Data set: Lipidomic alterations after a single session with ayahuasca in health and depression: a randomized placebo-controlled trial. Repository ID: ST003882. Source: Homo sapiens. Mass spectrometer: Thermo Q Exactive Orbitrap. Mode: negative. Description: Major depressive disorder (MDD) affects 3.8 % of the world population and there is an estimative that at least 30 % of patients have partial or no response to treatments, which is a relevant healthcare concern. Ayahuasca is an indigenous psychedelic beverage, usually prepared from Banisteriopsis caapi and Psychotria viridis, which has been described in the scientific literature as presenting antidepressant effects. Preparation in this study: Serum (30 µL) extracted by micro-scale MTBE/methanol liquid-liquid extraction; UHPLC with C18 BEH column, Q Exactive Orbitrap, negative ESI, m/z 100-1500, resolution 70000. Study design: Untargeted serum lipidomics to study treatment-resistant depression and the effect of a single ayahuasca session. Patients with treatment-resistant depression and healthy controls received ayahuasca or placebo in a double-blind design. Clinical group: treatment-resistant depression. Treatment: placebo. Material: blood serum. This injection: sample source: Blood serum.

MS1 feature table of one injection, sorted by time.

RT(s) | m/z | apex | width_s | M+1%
820 | 141.0083 | 1.1e5 | 7 | -
820 | 217.0493 | 1.0e5 | 5 | -
820 | 159.0148 | 9.2e4 | 5 | -
820 | 750.9084 | 8.9e4 | 4 | -
821 | 141.0111 | 3.2e5 | 12 | -
821 | 242.2205 | 1.7e5 | 7 | -
821 | 509.2521 | 1.2e5 | 6 | -
821 | 285.1346 | 1.0e5 | 13 | -
821 | 303.1447 | 1.0e5 | 8 | -
821 | 385.0017 | 1.4e5 | 7 | -
822 | 141.0244 | 1.3e5 | 13 | -
823 | 202.9969 | 3.0e5 | 20 | -
823 | 140.9728 | 1.8e5 | 10 | -
823 | 213.1135 | 1.5e5 | 23 | -
823 | 209.0042 | 1.2e5 | 6 | -
823 | 122.0248 | 9.2e4 | 6 | -
823 | 217.0903 | 2.5e5 | 6 | -
823 | 247.0136 | 2.2e5 | 10 | -
823 | 171.0274 | 2.0e5 | 8 | -
823 | 682.9711 | 1.9e5 | 7 | -
823 | 147.9464 | 7.6e4 | 5 | -
824 | 174.0019 | 2.8e5 | 7 | -
824 | 513.3029 | 2.3e5 | 4 | -
824 | 224.0230 | 1.0e5 | 10 | -
824 | 212.1291 | 8.2e4 | 9 | -
824 | 197.0202 | 8.0e4 | 9 | -
824 | 285.1708 | 7.1e4 | 7 | -
825 | 141.0115 | 2.9e5 | 8 | -
825 | 125.9000 | 2.7e5 | 6 | -
826 | 352.9170 | 4.2e5 | 5 | -
826 | 358.9343 | 3.6e5 | 5 | -
826 | 434.9198 | 3.3e5 | 4 | -
826 | 117.0193 | 3.0e5 | 7 | -
826 | 282.9481 | 1.9e5 | 5 | -
826 | 197.9630 | 1.8e5 | 7 | -
826 | 516.9225 | 1.5e5 | 4 | -
826 | 178.9630 | 3.0e5 | 6 | -
826 | 178.9505 | 1.3e5 | 5 | -
826 | 260.9538 | 6.8e4 | 4 | -
828 | 282.2520 | 8.0e4 | 13 | -
828 | 292.9048 | 7.4e4 | 4 | -
829 | 122.0328 | 1.2e5 | 26 | -
829 | 125.9000 | 1.9e5 | 7 | -
829 | 147.9629 | 1.2e5 | 16 | -
829 | 331.1761 | 7.4e4 | 10 | -
829 | 214.8328 | 7.1e4 | 5 | -
830 | 148.9700 | 2.1e5 | 11 | -
832 | 197.0819 | 8.8e4 | 4 | -
832 | 341.2330 | 7.8e4 | 7 | -
835 | 315.1810 | 7.6e4 | 5 | -
